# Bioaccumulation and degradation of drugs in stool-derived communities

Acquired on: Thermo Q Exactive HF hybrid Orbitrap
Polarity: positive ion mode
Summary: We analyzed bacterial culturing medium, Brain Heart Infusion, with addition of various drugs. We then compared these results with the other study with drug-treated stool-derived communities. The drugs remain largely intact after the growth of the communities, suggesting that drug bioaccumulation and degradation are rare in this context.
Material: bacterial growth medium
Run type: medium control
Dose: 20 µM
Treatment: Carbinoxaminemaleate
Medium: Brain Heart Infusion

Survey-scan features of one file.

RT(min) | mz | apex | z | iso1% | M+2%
0.94 | 199.0870 | 6.4e5 | - | - | -
0.94 | 337.0959 | 5.5e5 | - | - | -
0.94 | 331.9147 | 4.9e5 | - | - | -
0.94 | 328.1768 | 4.4e5 | - | - | -
0.94 | 261.1270 | 3.8e6 | - | - | -
0.94 | 204.0868 | 3.6e6 | - | - | -
0.94 | 216.0856 | 1.5e6 | - | - | -
0.94 | 210.1145 | 1.3e6 | - | - | -
0.94 | 249.1349 | 1.1e6 | - | - | -
0.94 | 103.1314 | 8.7e5 | - | - | -
0.94 | 238.1185 | 7.2e5 | - | - | -
0.94 | 120.0657 | 7.1e5 | - | - | -
0.94 | 516.1635 | 6.4e5 | - | - | -
0.94 | 175.1230 | 6.1e5 | - | - | -
0.94 | 144.0809 | 5.4e5 | - | - | -
0.94 | 223.1806 | 4.9e5 | - | - | -
0.94 | 164.0706 | 4.8e5 | - | - | -
0.94 | 269.1859 | 3.4e5 | - | - | -
0.95 | 116.0708 | 3.4e6 | - | - | -
0.95 | 182.0812 | 3.0e6 | - | - | -
0.95 | 215.0697 | 8.1e5 | - | - | -
0.95 | 385.2445 | 3.8e5 | - | - | -
0.96 | 192.0879 | 9.3e5 | - | - | -
0.96 | 168.0809 | 8.8e5 | - | - | -
0.96 | 249.1235 | 8.1e5 | - | - | -
0.96 | 493.1481 | 6.9e5 | - | - | -
0.96 | 285.0167 | 6.9e5 | - | - | -
0.96 | 326.0434 | 6.0e5 | - | - | -
0.96 | 200.1394 | 4.8e5 | - | - | -
0.96 | 456.3181 | 4.4e5 | - | - | -
0.96 | 455.2864 | 3.6e5 | - | - | -
0.96 | 226.0686 | 2.0e6 | - | - | -
0.96 | 315.0636 | 1.2e6 | - | - | -
0.96 | 223.1442 | 7.2e5 | - | - | -
0.96 | 258.0739 | 7.0e5 | - | - | -
0.96 | 274.0121 | 4.5e5 | - | - | -
0.96 | 362.1865 | 3.9e5 | - | - | -
0.97 | 204.1231 | 4.2e6 | 1 | 10 | -
0.97 | 243.1485 | 3.4e6 | - | - | -
0.97 | 294.1183 | 2.4e6 | - | - | -
0.97 | 158.1177 | 1.2e6 | - | - | -
0.97 | 129.0660 | 8.5e5 | - | - | -
0.97 | 202.1075 | 8.0e5 | - | - | -
0.97 | 306.0273 | 4.5e5 | - | - | -
0.97 | 313.1761 | 3.7e5 | - | - | -
0.97 | 141.0659 | 3.5e5 | - | - | -
0.97 | 140.9958 | 3.4e5 | - | - | -
0.98 | 265.0005 | 1.3e6 | - | - | -
0.98 | 200.0919 | 1.3e6 | - | - | -
0.98 | 505.2745 | 9.7e5 | 1 | 38 | -
0.98 | 515.1802 | 8.8e5 | - | - | -
0.98 | 151.0424 | 8.1e5 | - | - | -
0.98 | 133.0319 | 8.0e5 | - | - | -
0.98 | 483.2929 | 7.2e5 | - | - | -
0.98 | 255.1340 | 6.1e5 | - | - | -
0.98 | 162.0762 | 4.0e5 | - | - | -
0.98 | 190.1074 | 2.6e6 | - | - | -
0.98 | 269.1496 | 8.6e5 | - | - | -
0.98 | 371.0538 | 8.0e5 | - | - | -
0.98 | 265.1177 | 6.2e5 | - | - | -
0.98 | 455.1227 | 6.2e5 | - | - | -
0.99 | 356.2181 | 3.7e6 | 1 | 19 | -
0.99 | 209.1649 | 1.7e6 | - | - | -
0.99 | 85.0401 | 1.3e6 | - | - | -
0.99 | 414.0959 | 1.2e6 | 1 | 21 | -
0.99 | 205.0643 | 1.1e6 | - | - | -
0.99 | 287.2079 | 8.4e5 | - | - | -
0.99 | 163.0866 | 8.1e5 | - | - | -
0.99 | 60.5369 | 8.0e5 | - | - | -
0.99 | 413.1121 | 6.6e5 | - | - | -
0.99 | 228.1236 | 6.5e5 | - | - | -
0.99 | 470.1700 | 6.1e5 | - | - | -
0.99 | 60.5378 | 5.8e5 | - | - | -
0.99 | 271.1653 | 5.6e5 | - | - | -
0.99 | 233.0590 | 5.1e5 | - | - | -
0.99 | 87.1002 | 4.2e5 | - | - | -
0.99 | 314.2073 | 4.2e5 | - | - | -
0.99 | 337.1760 | 4.1e5 | - | - | -
0.99 | 232.1192 | 3.6e5 | - | - | -
1.00 | 197.1286 | 2.7e6 | - | - | -
1.00 | 129.1024 | 2.2e6 | - | - | -
1.00 | 280.1060 | 2.1e6 | 1 | 15 | -
1.00 | 157.0973 | 1.1e6 | - | - | -
1.00 | 231.9904 | 1.1e6 | - | - | -
1.00 | 144.1020 | 1.0e6 | - | - | -
1.00 | 174.0762 | 7.6e5 | - | - | -
1.00 | 378.2008 | 7.4e5 | - | - | -
1.00 | 144.0656 | 7.1e5 | - | - | -
1.00 | 100.0396 | 6.0e5 | - | - | -
1.00 | 146.0813 | 5.8e5 | - | - | -
1.00 | 107.0607 | 5.2e5 | - | - | -
1.00 | 154.1591 | 4.6e5 | - | - | -
1.00 | 253.0111 | 4.5e5 | - | - | -
1.00 | 431.9311 | 3.7e5 | - | - | -
1.00 | 327.0083 | 3.6e5 | - | - | -
1.00 | 140.0707 | 2.3e6 | 1 | 9 | -
1.00 | 300.1920 | 1.4e6 | - | - | -
1.00 | 250.9672 | 5.2e5 | - | - | -
1.00 | 268.1181 | 5.2e5 | - | - | -
1.00 | 279.1336 | 3.7e5 | - | - | -
1.00 | 254.1501 | 3.5e5 | - | - | -
1.01 | 213.9798 | 3.7e6 | - | - | -
1.01 | 433.2423 | 2.5e6 | 1 | 26 | -
1.01 | 169.0795 | 2.4e6 | - | - | -
1.01 | 257.1498 | 2.2e6 | - | - | -
1.01 | 357.0381 | 2.0e6 | 1 | 15 | -
1.01 | 154.9903 | 1.8e6 | - | - | -
1.01 | 327.2069 | 1.5e6 | - | - | -
1.01 | 224.1183 | 1.1e6 | - | - | -
1.01 | 265.1912 | 9.9e5 | - | - | -
1.01 | 386.0646 | 9.7e5 | - | - | -
1.01 | 289.1758 | 9.6e5 | - | - | -
1.01 | 291.9937 | 8.6e5 | - | - | -
1.01 | 212.1282 | 7.5e5 | - | - | -
1.01 | 274.1763 | 7.2e5 | - | - | -
1.01 | 345.0382 | 6.9e5 | - | - | -
1.01 | 243.1129 | 5.6e5 | - | - | -
1.01 | 273.0169 | 5.4e5 | - | - | -
1.01 | 173.0922 | 5.3e5 | - | - | -
1.01 | 164.0742 | 4.6e5 | - | - | -
1.01 | 267.1337 | 3.5e5 | - | - | -
1.02 | 231.1340 | 1.7e6 | 1 | 19 | -
1.02 | 398.0648 | 1.6e6 | 1 | 20 | -
1.02 | 345.1659 | 9.5e5 | - | - | -
1.02 | 314.0436 | 4.0e5 | - | - | -
1.02 | 110.0604 | 3.4e5 | - | - | -
1.02 | 285.1446 | 3.4e5 | - | - | -
1.03 | 352.1845 | 1.9e6 | - | - | -
1.03 | 298.1163 | 1.5e6 | 1 | 18 | -
1.03 | 223.1078 | 5.9e5 | - | - | -
1.03 | 452.1228 | 3.7e5 | - | - | -
1.03 | 81.0175 | 4.2e6 | - | - | -
1.03 | 277.1184 | 1.9e6 | - | - | -
1.03 | 259.1078 | 1.2e6 | - | - | -
1.03 | 368.1585 | 4.3e5 | - | - | -
1.04 | 146.1177 | 2.1e6 | - | - | -
1.04 | 184.0966 | 1.1e6 | - | - | -
1.04 | 228.0868 | 6.7e5 | - | - | -
1.04 | 449.2164 | 5.1e5 | - | - | -
1.04 | 299.1603 | 4.7e5 | - | - | -
1.04 | 142.0864 | 3.9e5 | - | - | -
1.05 | 139.0503 | 1.5e6 | - | - | -
1.05 | 188.0918 | 7.7e5 | - | - | -
1.05 | 205.0974 | 4.5e5 | - | - | -
1.05 | 154.0500 | 4.2e5 | - | - | -
1.05 | 465.2115 | 4.1e5 | - | - | -
1.05 | 353.1880 | 3.7e5 | - | - | -
1.05 | 245.1497 | 1.9e6 | 1 | 16 | -
1.05 | 217.1184 | 7.0e5 | - | - | -
1.05 | 465.1071 | 5.7e5 | - | - | -
1.05 | 522.1654 | 4.1e5 | - | - | -
1.05 | 70.0657 | 3.6e5 | - | - | -
1.06 | 197.0924 | 3.2e6 | 1 | 12 | -
1.06 | 449.2373 | 1.6e6 | 1 | 25 | -
1.06 | 241.1183 | 4.5e5 | - | - | -
1.07 | 215.1392 | 4.5e6 | 1 | 12 | 6
1.07 | 440.2143 | 1.5e6 | 1 | 26 | -
1.07 | 229.0643 | 7.7e5 | - | - | -
1.07 | 453.1983 | 3.5e6 | 1 | 22 | -
1.07 | 507.1179 | 1.7e6 | 1 | 23 | -
1.07 | 441.2711 | 8.5e5 | - | - | -
1.07 | 197.0381 | 4.5e5 | - | - | -
1.07 | 228.0998 | 3.3e5 | - | - | -
1.08 | 322.0487 | 4.4e6 | 1 | 14 | 6
1.08 | 236.1007 | 9.7e5 | - | - | -
1.08 | 268.0729 | 6.4e5 | - | - | -
1.08 | 283.1291 | 5.3e5 | - | - | -
1.08 | 281.0222 | 4.8e5 | - | - | -
1.08 | 297.1441 | 3.3e5 | - | - | -
1.09 | 163.1231 | 3.7e6 | 1 | 11 | -
1.09 | 249.0847 | 2.0e6 | - | - | -
1.09 | 232.0831 | 7.3e5 | - | - | -
1.09 | 312.1919 | 4.7e5 | - | - | -
1.09 | 139.0867 | 4.6e5 | - | - | -
1.09 | 648.3282 | 4.1e5 | - | - | -
1.09 | 359.0364 | 3.3e5 | - | - | -
1.09 | 198.1239 | 3.6e6 | 1 | 11 | -
1.09 | 229.1333 | 3.1e6 | 1 | 11 | -
1.09 | 197.1730 | 2.7e6 | 1 | 7 | 9
1.09 | 186.1238 | 2.3e6 | 1 | 11 | -
1.09 | 138.0915 | 9.5e5 | - | - | -
1.09 | 363.0751 | 9.2e5 | - | - | -
1.09 | 171.1492 | 8.5e5 | - | - | -
1.09 | 460.1809 | 7.4e5 | - | - | -
1.09 | 258.1337 | 6.7e5 | - | - | -
1.09 | 158.1289 | 6.0e5 | - | - | -
1.09 | 473.2609 | 5.6e5 | - | - | -
1.09 | 222.0796 | 5.4e5 | - | - | -
1.09 | 240.1345 | 5.2e5 | - | - | -
1.09 | 362.1871 | 4.1e5 | - | - | -
1.09 | 307.1207 | 4.0e5 | - | - | -
1.09 | 472.1865 | 3.3e5 | - | - | -
1.10 | 261.0906 | 3.2e6 | 1 | 13 | -
1.10 | 438.1987 | 2.1e6 | 1 | 27 | -
1.10 | 356.0365 | 8.8e5 | - | - | -
1.10 | 541.1056 | 7.6e5 | 1 | 26 | -
1.10 | 214.1069 | 6.6e5 | - | - | -
1.10 | 509.1339 | 6.3e5 | - | - | -
1.10 | 165.1024 | 6.0e5 | - | - | -
1.10 | 167.0817 | 5.4e5 | - | - | -
